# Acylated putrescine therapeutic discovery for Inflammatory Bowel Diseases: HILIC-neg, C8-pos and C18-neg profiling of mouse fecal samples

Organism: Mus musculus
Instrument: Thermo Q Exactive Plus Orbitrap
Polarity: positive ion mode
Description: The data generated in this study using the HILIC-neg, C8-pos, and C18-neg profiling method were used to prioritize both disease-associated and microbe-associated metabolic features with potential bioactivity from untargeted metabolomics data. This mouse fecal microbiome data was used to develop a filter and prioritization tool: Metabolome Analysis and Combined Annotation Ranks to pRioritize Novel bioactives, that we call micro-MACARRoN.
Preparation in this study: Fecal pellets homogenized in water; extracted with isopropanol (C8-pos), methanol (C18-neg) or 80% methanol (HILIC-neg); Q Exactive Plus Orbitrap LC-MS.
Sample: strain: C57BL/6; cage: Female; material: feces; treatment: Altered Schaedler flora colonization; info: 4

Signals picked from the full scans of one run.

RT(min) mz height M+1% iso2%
6.53 681.650 1.8e6 49 14
6.53 448.415 7.1e5 40 -
6.53 668.811 4.9e5 84 -
6.54 629.794 5.4e5 42 -
6.54 444.385 5.2e5 - -
6.54 413.378 1.0e6 35 -
6.54 724.682 5.3e5 - -
6.54 443.388 4.2e5 - -
6.54 435.325 3.4e5 - -
6.54 795.668 1.5e6 58 17
6.54 418.389 1.3e6 23 -
6.54 295.300 5.6e5 20 -
6.54 683.487 4.8e5 - -
6.54 630.464 3.4e5 67 -
6.54 568.662 3.1e5 40 -
6.55 425.303 1.2e6 25 -
6.55 601.113 3.4e5 - -
6.56 615.119 4.7e5 29 -
6.56 971.752 1.0e6 56 -
6.56 428.351 6.5e5 42 -
6.56 654.136 4.2e5 - -
6.56 546.399 3.9e5 - -
6.57 600.445 6.1e5 67 -
6.57 639.126 4.9e5 - -
6.57 922.747 1.0e6 63 22
6.57 615.788 3.3e5 - -
6.58 737.194 3.5e5 - -
6.58 708.513 3.4e5 - -
6.58 520.376 5.0e5 40 -
6.58 639.460 4.9e5 - -
6.58 654.471 3.7e5 - -
6.58 557.456 3.4e5 47 -
6.58 601.386 7.2e5 35 -
6.58 263.237 6.5e5 19 -
6.58 570.438 5.4e5 - -
6.58 585.769 3.9e5 78 -
6.58 592.493 3.2e5 38 -
6.59 397.383 1.7e6 33 -
6.59 587.419 1.0e6 14 -
6.59 798.495 6.8e5 61 20
6.59 281.247 6.6e5 23 -
6.59 653.801 4.7e5 - -
6.59 539.314 3.6e5 - -
6.59 722.519 3.4e5 132 -
6.59 557.404 3.2e5 - -
6.59 323.294 1.5e6 24 -
6.59 340.321 1.2e6 27 -
6.59 737.530 4.1e5 - -
6.59 599.446 3.9e5 - -
6.59 575.467 3.8e5 - -
6.59 571.093 3.1e5 - -
6.60 624.785 4.5e5 - -
6.60 345.276 3.8e5 20 -
6.62 450.358 9.5e5 - -
6.62 433.308 5.6e5 - -
6.62 707.844 4.6e5 99 -
6.62 625.119 3.4e5 - -
6.62 826.111 3.2e5 - -
6.62 411.325 1.6e6 30 5
6.62 395.367 1.4e6 31 -
6.62 410.318 1.2e6 - -
6.62 409.311 5.5e5 - -
6.62 693.504 5.3e5 - -
6.62 595.100 4.2e5 - -
6.62 610.110 4.1e5 - -
6.63 449.281 3.2e5 - -
6.63 477.369 4.4e5 - -
6.63 613.386 3.9e5 35 -
6.63 421.321 3.8e5 - -
6.63 810.495 3.6e5 54 -
6.64 609.775 4.3e5 - -
6.64 595.435 4.0e5 57 -
6.64 693.168 4.7e5 - -
6.66 664.152 5.4e5 62 -
6.66 678.493 5.2e5 98 -
6.66 804.098 3.4e5 - -
6.67 584.422 3.2e5 - -
6.68 803.596 3.3e5 - -
6.68 429.373 1.8e6 28 -
6.68 425.339 1.5e6 32 -
6.68 781.584 9.8e5 75 -
6.68 585.431 6.9e5 53 -
6.68 451.354 6.8e5 33 -
6.68 385.346 6.2e5 24 -
6.68 649.477 5.7e5 - -
6.68 527.067 4.6e5 - -
6.68 663.818 4.6e5 38 -
6.70 649.811 3.3e5 - -
6.70 804.481 3.1e5 78 -
6.70 512.504 1.8e6 37 7
6.70 527.402 4.2e5 - -
6.71 350.342 9.6e5 26 -
6.71 649.142 5.9e5 32 -
6.72 687.824 3.4e5 115 -
6.72 634.467 4.7e5 - -
6.74 393.315 1.8e6 26 -
6.74 634.801 5.0e5 61 -
6.74 620.459 3.3e5 - -
6.74 580.434 1.3e6 37 9
6.74 673.148 3.5e5 - -
6.74 658.474 3.1e5 120 -
6.74 450.431 1.5e6 - -
6.74 591.418 7.9e5 42 -
6.74 741.866 3.4e5 - -
6.75 619.791 4.7e5 110 -
6.75 598.433 4.6e5 - -
6.76 742.201 3.9e5 76 -
6.76 673.483 3.6e5 - -
6.77 451.434 4.9e5 - -
6.77 582.473 9.9e5 40 8
6.77 590.441 4.3e5 - -
6.77 727.191 4.2e5 - -
6.77 643.798 3.2e5 119 -
6.78 605.451 4.9e5 - -
6.78 727.861 3.7e5 - -
6.79 727.526 4.5e5 - -
6.79 605.116 4.8e5 - -
6.79 629.457 4.2e5 - -
6.80 624.446 1.1e6 38 12
6.80 590.775 5.7e5 - -
6.80 614.448 3.6e5 - -
6.80 576.100 4.8e5 - -
6.81 936.763 7.5e5 62 -
6.81 616.405 6.9e5 - -
6.81 653.454 1.5e6 52 -
6.81 661.399 6.9e5 40 -
6.81 697.840 5.5e5 97 -
6.81 712.516 4.7e5 121 -
6.82 567.420 1.5e6 - -
6.82 602.437 3.8e5 - -
6.82 569.433 1.8e6 38 9
6.82 629.122 4.0e5 - -
6.82 549.410 3.7e5 - -
6.82 854.631 3.2e5 - -
6.82 425.341 1.6e6 34 -
6.82 608.488 7.7e5 - -
6.82 614.782 4.1e5 68 -
6.82 442.368 3.1e5 - -
6.83 424.333 1.0e6 - -
6.83 667.415 6.4e5 43 20
6.83 729.386 3.9e5 42 -
6.83 812.510 1.8e6 49 -
6.83 615.402 1.7e6 - -
6.83 423.326 1.2e6 - -
6.83 585.431 8.9e5 39 -
6.83 433.331 7.8e5 - -
6.83 635.451 7.7e5 56 19
6.83 606.449 6.4e5 36 -
6.83 832.617 4.2e5 - -
6.83 447.323 3.8e5 33 -
6.83 352.357 3.8e5 34 -
6.83 617.440 3.6e5 41 -
6.83 713.185 3.4e5 - -
6.83 509.418 3.1e5 39 -
6.84 683.165 5.9e5 112 -
6.84 698.509 4.1e5 - -
6.84 609.492 3.3e5 29 -
6.84 657.433 1.3e6 37 11
6.84 561.090 3.5e5 - -
6.84 855.132 3.5e5 - -
6.85 833.119 4.2e5 - -
6.85 575.765 4.4e5 - -
6.86 811.106 1.0e6 55 -
6.86 668.489 6.7e5 31 -
6.86 669.158 4.5e5 - -
6.86 1053.125 3.1e5 148 -
6.86 547.083 3.5e5 53 -
6.87 453.370 9.5e5 31 -
6.87 413.378 7.0e5 32 -
6.87 597.683 3.4e5 - -
6.88 668.824 6.5e5 - -
6.89 810.605 9.8e5 - -
6.89 546.415 6.1e5 113 -
6.89 399.347 3.8e5 29 -
6.89 561.425 3.8e5 - -
6.89 678.155 3.4e5 - -
6.89 653.814 6.8e5 103 -
6.89 639.139 6.6e5 - -
6.90 776.224 3.2e5 - -
6.90 599.447 1.2e6 52 11
6.91 639.807 4.6e5 - -
6.91 761.549 4.0e5 70 -
6.92 639.473 6.4e5 - -
6.92 439.355 4.1e5 32 -
6.92 575.670 3.3e5 35 -
6.93 564.664 4.1e5 - -
6.94 625.132 4.2e5 - -
6.94 761.214 3.7e5 - -
6.94 648.470 3.4e5 107 -
6.95 237.075 9.6e5 - -
6.95 833.481 6.0e5 55 20
6.95 624.464 6.7e5 96 -
6.95 746.538 4.4e5 120 -
6.95 663.145 3.1e5 134 -
6.96 732.532 3.6e5 - -
6.97 731.863 5.3e5 43 -
6.97 516.478 5.2e5 36 -
6.97 397.347 1.9e6 32 -
6.97 400.379 8.0e5 23 -
6.97 717.522 6.1e5 65 -
6.98 609.788 6.2e5 105 -
6.98 682.577 4.0e5 51 -
6.98 419.329 3.9e5 - -
6.99 732.198 6.1e5 - -
6.99 633.795 3.9e5 - -
6.99 884.154 3.3e5 58 -
7.00 595.112 6.6e5 93 -
7.00 702.512 6.4e5 117 -
7.00 619.119 3.4e5 31 -
7.01 393.334 1.5e6 25 -
7.01 814.526 6.5e5 - -
7.01 580.437 5.7e5 104 -
7.01 717.188 5.5e5 - -
7.01 703.181 4.5e5 - -
7.01 861.638 4.1e5 - -
7.01 634.129 4.0e5 74 -
7.01 595.781 3.7e5 - -
7.01 883.653 3.1e5 61 -
7.01 617.418 7.4e5 33 -
7.01 399.398 4.8e5 40 -
7.02 383.331 1.4e6 30 -
7.02 421.383 1.2e6 37 -
7.02 371.352 3.6e5 - -
7.02 815.530 3.4e5 36 -
7.03 688.505 5.8e5 - -
7.03 862.140 4.2e5 63 -
7.03 579.462 4.1e5 - -
7.03 608.432 4.7e5 - -
7.03 581.106 3.6e5 - -
7.04 687.837 6.7e5 123 -
7.04 781.230 3.6e5 - -
7.04 404.410 3.3e5 - -
7.04 795.236 3.1e5 50 -
7.04 566.096 1.1e6 52 -
7.04 839.626 1.0e6 95 -
7.04 505.404 5.7e5 37 -
7.04 692.468 4.6e5 - -
7.04 600.936 3.5e5 27 -
7.05 589.929 3.2e5 22 -
7.05 447.383 4.0e5 37 -
7.05 601.187 3.7e5 37 -
7.06 362.339 1.5e6 25 -
7.06 673.161 8.3e5 98 -
7.06 464.410 6.7e5 36 -
7.06 659.155 6.6e5 - -
7.06 371.400 5.6e5 - -
7.06 780.896 3.9e5 - -
7.06 795.571 3.5e5 - -
7.06 612.193 3.2e5 - -
7.06 469.365 6.4e5 34 -
7.06 590.180 4.0e5 - -
7.06 575.422 3.4e5 32 -
7.07 594.449 4.0e5 - -
7.07 565.762 1.0e6 - -
7.07 934.641 6.1e5 57 22
7.07 939.596 4.1e5 65 23
7.07 590.431 3.1e5 - -
7.07 780.561 3.6e5 - -
7.07 697.502 3.6e5 - -
7.08 658.486 8.3e5 100 -
7.08 765.886 3.9e5 135 -
7.08 682.492 3.2e5 - -
7.08 578.923 3.7e5 - -
7.10 644.145 1.0e6 - -
7.10 751.545 6.3e5 - -
7.11 409.347 4.8e5 36 -
7.11 766.555 3.5e5 - -
7.11 557.412 3.1e5 - -
7.11 644.480 5.3e5 - -
7.11 667.817 3.3e5 38 -
7.12 629.135 9.2e5 28 -
7.12 643.811 8.3e5 - -
7.12 568.167 5.1e5 35 -
7.12 579.174 4.0e5 - -
7.12 522.393 3.7e5 39 -
7.12 498.346 3.5e5 36 -
7.12 419.350 3.7e5 27 -
7.13 629.804 5.5e5 - -
7.13 751.879 4.7e5 - -
7.13 668.151 3.4e5 70 -
7.13 737.204 4.6e5 - -
7.13 567.917 3.5e5 - -
7.14 751.210 4.6e5 - -
7.14 629.470 9.5e5 - -
7.14 467.386 5.9e5 - -
7.14 736.535 5.6e5 126 -
7.14 557.161 3.7e5 - -
7.15 397.415 6.3e5 26 -
7.15 722.528 5.7e5 - -
7.15 416.410 5.3e5 26 -
7.15 449.154 5.1e5 - -
7.15 238.067 4.4e5 - -
7.15 399.383 4.2e5 - -
7.15 912.673 4.0e5 93 -
7.15 653.142 3.8e5 114 -
7.15 614.460 9.9e5 91 -
7.15 721.860 6.9e5 39 -
7.15 546.154 3.8e5 - -
7.15 637.711 3.1e5 45 -
7.16 556.910 3.8e5 - -
7.17 535.148 3.1e5 - -
7.17 722.194 8.1e5 - -
7.17 453.370 5.9e5 - -
7.17 638.801 3.2e5 - -
7.18 707.853 5.7e5 - -
7.18 626.704 3.7e5 - -
7.19 638.466 3.6e5 - -
7.19 545.903 3.1e5 86 -
7.19 407.329 1.5e6 29 -
7.19 707.184 8.4e5 94 -
7.19 599.784 8.3e5 103 -
7.19 890.660 4.4e5 102 -
7.19 453.334 3.9e5 30 -
7.19 548.408 4.0e5 - -
7.20 585.778 8.6e5 - -
7.20 600.451 8.4e5 - -
7.20 397.368 4.7e5 - -
7.20 693.177 6.7e5 - -
7.20 615.443 3.4e5 27 -
7.21 398.350 4.2e5 - -
7.22 585.109 1.5e6 93 -
7.22 561.415 5.0e5 38 -
7.22 397.383 4.9e5 38 -
7.22 564.462 3.9e5 - -
7.22 593.935 3.4e5 - -
7.22 506.400 3.1e5 48 -
7.22 541.539 5.0e5 - -
7.23 397.347 1.3e6 - -
7.23 678.168 1.0e6 67 -
7.23 868.647 1.0e6 95 -
7.23 692.509 9.3e5 96 -
7.23 615.697 4.7e5 - -
7.23 785.902 3.8e5 - -
7.23 569.417 6.4e5 42 -
7.23 593.684 4.9e5 - -
7.23 785.233 3.7e5 - -
7.23 604.942 3.5e5 - -
7.23 800.578 3.4e5 - -
7.24 677.833 1.0e6 - -
7.24 604.691 4.7e5 - -
7.24 582.678 5.0e5 43 -
7.25 540.535 1.4e6 - -
7.25 664.161 3.3e5 - -
7.26 770.892 6.1e5 - -
7.26 785.567 4.8e5 - -
7.26 771.226 4.1e5 - -
7.26 800.243 4.0e5 - -
7.26 478.426 1.0e6 34 -
7.26 593.434 3.6e5 - -
7.27 599.447 1.5e6 - -
7.27 663.158 1.1e6 111 -
7.27 682.448 6.5e5 45 11
7.27 756.551 5.7e5 - -
7.27 568.428 1.7e6 - -
7.27 770.558 4.4e5 69 -
7.27 582.426 4.1e5 80 -
7.27 861.513 3.5e5 61 -
7.27 485.339 3.2e5 38 -
7.27 653.454 6.3e5 59 14
7.27 288.922 3.1e5 - -
7.28 649.151 7.9e5 - -
7.28 755.882 5.7e5 - -
7.29 447.347 1.2e6 33 -
7.29 571.420 5.0e5 64 -
7.29 469.330 5.2e5 32 -
7.29 963.706 3.7e5 101 -
7.30 756.217 7.3e5 - -
7.30 571.671 4.4e5 50 -
7.30 648.483 1.2e6 29 -
7.31 640.963 3.1e5 - -
7.32 741.207 6.6e5 144 -
7.32 409.347 1.3e6 34 -
7.32 560.664 5.0e5 - -
7.32 727.534 3.4e5 - -
7.32 648.817 1.2e6 - -
7.32 633.807 1.2e6 104 -
7.32 619.132 1.1e6 86 -
7.32 726.866 9.9e5 - -
7.32 442.404 8.3e5 36 -
7.32 646.427 5.0e5 42 -
7.32 630.208 4.2e5 - -
7.32 941.694 3.8e5 111 -
7.32 641.465 3.7e5 - -
7.32 641.214 3.4e5 - -
7.33 919.680 5.1e5 - -
7.33 630.459 3.7e5 - -
7.33 560.414 4.5e5 84 -
7.34 549.909 3.4e5 - -
7.34 726.531 8.1e5 - -
7.34 727.200 6.0e5 - -
7.34 549.658 4.5e5 39 -
7.34 629.957 3.7e5 - -
7.35 920.182 4.7e5 24 -
7.36 711.856 9.8e5 - -
7.36 920.684 3.2e5 - -
7.36 618.950 3.8e5 - -
7.36 620.135 3.1e5 - -
7.37 605.125 1.1e6 - -
7.37 619.800 7.2e5 - -
7.37 619.201 4.5e5 - -
